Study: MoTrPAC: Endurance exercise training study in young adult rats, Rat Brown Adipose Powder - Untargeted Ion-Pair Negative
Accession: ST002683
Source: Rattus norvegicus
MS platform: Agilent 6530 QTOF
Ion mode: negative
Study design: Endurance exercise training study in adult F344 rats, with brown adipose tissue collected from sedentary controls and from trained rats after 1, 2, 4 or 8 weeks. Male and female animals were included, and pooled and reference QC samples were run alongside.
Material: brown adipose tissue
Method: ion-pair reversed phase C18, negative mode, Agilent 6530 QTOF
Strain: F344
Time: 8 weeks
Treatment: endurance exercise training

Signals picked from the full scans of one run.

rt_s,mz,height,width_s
341,146.046,5.3e3,10
341,479.915,3.9e3,5
341,370.953,3.7e3,10
342,288.951,6.2e3,10
342,117.929,4.9e3,16
342,202.929,4.6e3,11
342,131.946,3.0e3,19
342,385.960,2.8e3,10
342,368.951,2.7e3,11
342,444.938,2.4e3,10
343,303.953,1.2e4,10
343,363.974,1.1e4,9
343,399.940,9.2e3,7
343,100.934,6.6e3,16
343,445.978,6.5e3,8
343,402.946,6.3e3,8
343,317.969,6.1e3,11
343,342.924,5.9e3,7
343,273.941,4.5e3,7
343,424.927,4.4e3,8
343,499.954,4.2e3,8
343,270.978,4.0e3,9
343,431.962,3.7e3,6
343,433.962,3.6e3,4
343,324.094,3.6e3,6
343,517.961,3.5e3,5
343,337.016,3.1e3,11
343,677.939,3.0e3,6
343,345.961,2.7e3,10
343,339.921,2.7e3,12
343,516.900,2.4e3,7
344,595.939,1.1e4,6
344,369.008,8.7e3,6
344,145.014,7.7e3,6
344,175.025,6.7e3,6
344,111.009,6.7e3,6
344,308.989,6.5e3,6
344,481.947,6.1e3,8
344,384.974,6.1e3,6
344,365.036,5.7e3,6
344,689.017,5.2e3,5
344,593.948,4.9e3,7
344,85.030,4.7e3,5
344,330.999,4.7e3,9
344,57.035,4.4e3,7
344,525.045,4.0e3,6
344,444.994,3.7e3,5
344,451.010,3.6e3,6
344,251.017,3.6e3,6
344,255.012,3.2e3,7
344,287.007,2.9e3,4
344,526.996,2.8e3,7
344,404.942,2.7e3,7
344,83.014,2.6e3,5
344,466.976,2.4e3,5
345,533.187,9.6e3,5
345,380.030,9.0e3,6
345,115.921,7.9e3,17
345,475.010,5.4e3,7
345,593.032,4.9e3,6
345,349.015,4.8e3,6
345,181.012,4.7e3,9
345,286.952,4.2e3,7
345,352.981,4.0e3,6
345,589.107,4.0e3,5
345,521.963,3.9e3,5
345,189.004,3.8e3,8
345,366.017,3.7e3,5
345,669.017,3.5e3,4
345,575.938,3.3e3,10
345,466.053,2.6e3,5
345,509.034,2.5e3,6
345,578.028,2.4e3,5
346,586.097,9.3e3,7
346,302.067,7.8e3,6
346,399.028,5.7e3,8
346,312.096,4.0e3,6
346,521.047,4.0e3,7
346,434.990,3.9e3,7
346,413.002,3.9e3,8
346,575.019,3.6e3,6
346,557.012,2.7e3,8
346,397.033,2.7e3,6
346,263.938,2.6e3,16
346,509.966,2.4e3,8
347,384.026,5.9e3,7
347,464.032,3.0e3,8
347,323.959,2.8e3,9
347,471.105,2.8e3,6
347,563.940,2.4e3,11
348,554.983,2.8e3,9
348,463.936,2.5e3,14
349,422.998,2.8e3,8
349,451.951,2.4e3,5
350,118.926,4.1e3,7
351,365.920,7.0e3,9
351,251.975,6.7e3,9
351,211.960,3.8e3,7
351,415.984,2.7e3,10
352,119.036,7.5e3,4
353,102.977,6.1e3,10
353,306.961,2.4e3,16
354,290.946,4.9e3,11
354,321.964,4.2e3,6
354,308.958,3.2e3,8
354,453.969,2.4e3,4
355,228.946,6.3e3,7
355,500.127,4.7e3,4
355,344.970,4.6e3,3
355,591.178,3.4e3,4
356,401.059,1.1e4,4
356,419.069,7.8e3,4
356,483.981,6.8e3,4
356,383.048,6.1e3,6
356,196.896,4.0e3,11
356,462.980,3.5e3,4
356,661.749,2.5e3,6
357,582.069,1.1e4,6
357,888.631,9.1e3,3
357,680.046,7.6e3,5
357,759.726,7.6e3,6
357,406.077,7.2e3,5
357,57.036,6.5e3,7
357,343.022,6.1e3,4
357,396.002,5.0e3,4
357,857.702,4.8e3,4
357,288.998,4.3e3,7
357,560.141,2.9e3,4
357,637.771,2.8e3,3
357,163.026,2.8e3,5
358,446.821,9.8e3,6
358,488.878,8.7e3,6
358,618.163,6.4e3,5
358,510.860,6.3e3,6
358,544.798,5.5e3,6
358,716.139,4.7e3,5
358,590.095,3.2e3,5
358,192.024,3.2e3,10
358,642.775,3.0e3,6
358,546.794,2.5e3,6
358,196.951,2.4e3,6
359,428.849,9.6e3,9
359,842.736,7.4e3,8
359,728.794,5.8e3,5
359,101.026,5.6e3,7
359,762.732,5.5e3,6
359,448.817,3.8e3,6
359,664.755,3.7e3,6
359,346.297,3.3e3,5
359,800.003,3.2e3,7
359,836.098,3.2e3,5
359,860.708,3.0e3,6
359,1017.965,2.7e3,6
359,320.825,2.6e3,4
361,646.783,9.9e3,7
361,434.863,8.1e3,9
361,611.144,6.3e3,16
361,388.064,4.9e3,5
361,848.751,4.5e3,7
361,322.826,4.3e3,5
361,198.918,4.0e3,10
361,330.872,3.4e3,14
361,882.690,3.3e3,5
361,980.666,2.7e3,7
361,764.728,2.5e3,6
362,290.088,3.7e3,5
362,962.693,3.7e3,7
363,652.800,7.9e3,7
363,864.718,6.9e3,6
363,750.775,6.3e3,7
363,336.887,4.7e3,10
363,766.741,4.1e3,7
363,554.823,3.4e3,11
363,984.677,3.0e3,4
364,456.011,9.5e3,12
364,132.900,8.9e3,13
364,137.892,7.2e3,12
364,548.807,3.6e3,10
364,450.830,3.0e3,9
365,272.794,3.2e3,13
366,270.797,3.2e3,12
369,956.976,3.1e3,19
370,99.926,4.4e3,13
371,72.943,1.1e4,17
371,155.866,4.6e3,14
371,92.928,2.4e3,8
372,153.868,6.7e3,14
372,436.944,4.7e3,15
372,74.940,2.5e3,17
373,955.972,1.0e4,20
373,957.970,4.9e3,19
378,141.016,4.4e3,5
378,374.993,3.2e3,4
378,381.009,2.7e3,4
379,299.007,7.0e3,5
379,59.014,5.7e3,5
379,116.929,4.3e3,5
379,96.970,4.2e3,7
379,316.979,4.0e3,6
379,341.024,2.8e3,5
